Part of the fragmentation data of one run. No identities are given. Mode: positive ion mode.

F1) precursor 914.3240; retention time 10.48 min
589.5245:10 591.5328:22 592.5380:25 593.5438:14 601.5204:62 603.5386:8 609.8652:24 610.8730:27 611.8806:18 612.8823:10 614.5190:7 615.5349:71 617.5481:65 626.5233:7 627.5315:15 629.5524:9 879.7707:7 895.8622:16 896.7692:8 897.7856:24 905.7531:7 914.3269:100

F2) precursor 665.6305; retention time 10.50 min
147.1174:2 161.1328:3 367.3352:5 368.3394:6 369.3519:69 370.3556:100 648.5773:2

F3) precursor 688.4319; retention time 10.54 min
161.1287:5 207.2213:3 243.2144:2 369.3499:100

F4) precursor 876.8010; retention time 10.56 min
239.2365:4 247.2415:3 265.2515:9 313.2736:4 339.2893:5 575.4999:25 577.5143:100 578.5381:16 578.7340:5 578.9066:7 579.0960:6 579.2737:7 579.5236:14 601.6116:2 603.5294:94 604.5621:2 605.1434:5 605.5275:31 859.7702:24 873.9993:7 876.7949:59

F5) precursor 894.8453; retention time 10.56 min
88.1144:12 339.2923:3 551.5145:2 552.5112:3 575.5056:11 577.5167:22 578.5240:6 579.1107:4 579.5291:10 597.4832:5 603.5329:22 605.5508:6 623.4982:13 829.6511:4 834.7781:3 859.7077:5 876.7971:3 877.7189:3 877.7970:4 877.8616:3 891.9645:3 894.8400:100

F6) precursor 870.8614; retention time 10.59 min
236.2404:1 264.2694:12 392.3891:1 549.5242:1 573.4792:1 586.5904:2 587.5052:1 599.5048:2 601.5262:1 614.6226:13 783.5530:1 853.7169:1 870.8631:100

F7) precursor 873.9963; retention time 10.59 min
573.5010:17 574.4779:17 574.5833:33 574.6097:9 575.5016:41 575.5383:11 576.5032:100 576.6115:20 577.5189:11 578.5224:23 591.5381:16 599.5004:36 600.5073:72 600.6003:15 601.5362:11 602.5346:25 616.6483:12 786.6044:15 856.7220:11 856.7516:35 856.7825:10 856.8487:58

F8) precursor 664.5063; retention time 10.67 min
135.1150:2 147.1153:2 149.1329:4 161.1330:2 175.1506:2 203.1834:3 243.2067:5 247.2325:3 277.2158:3 367.3427:4 369.3531:100 496.2681:3 551.3137:2 577.4066:5 608.4116:6 629.5416:13 647.4192:2 647.4491:3 647.5332:3 647.5772:3 647.6670:2

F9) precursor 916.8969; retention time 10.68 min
589.5198:9 591.5356:9 601.5193:12 603.5351:64 615.5369:9 617.5501:100 619.5663:21 629.5507:15 631.5646:6 634.6509:5 643.5657:4 898.8951:2 899.8068:12

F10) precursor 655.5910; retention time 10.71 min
123.1143:1 135.1125:2 137.1304:1 147.1183:1 161.1341:2 175.1507:1 179.1762:1 189.1641:1 243.2130:1 244.2220:2 273.2603:1 287.2545:12 369.3513:18 370.3561:22 383.3640:3 384.3656:8 655.5977:100

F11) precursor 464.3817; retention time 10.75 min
74.0978:69 88.1136:13 102.1287:4 116.1412:4 149.0239:2 335.2104:2 431.0860:2 447.1227:4 464.3761:100

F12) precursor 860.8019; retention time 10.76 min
537.5219:4 559.5061:2 561.5234:37 563.5389:65 565.5524:8 573.4840:2 575.5031:10 577.5203:2 587.5370:59 589.5538:6 601.5207:10 603.5316:2 843.7789:23 860.8016:100

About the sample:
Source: Homo sapiens
This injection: clinical group: healthy control; treatment: peak exercise; material: plasma; method: reversed-phase LC-MS, positive mode, QTOF
Dataset: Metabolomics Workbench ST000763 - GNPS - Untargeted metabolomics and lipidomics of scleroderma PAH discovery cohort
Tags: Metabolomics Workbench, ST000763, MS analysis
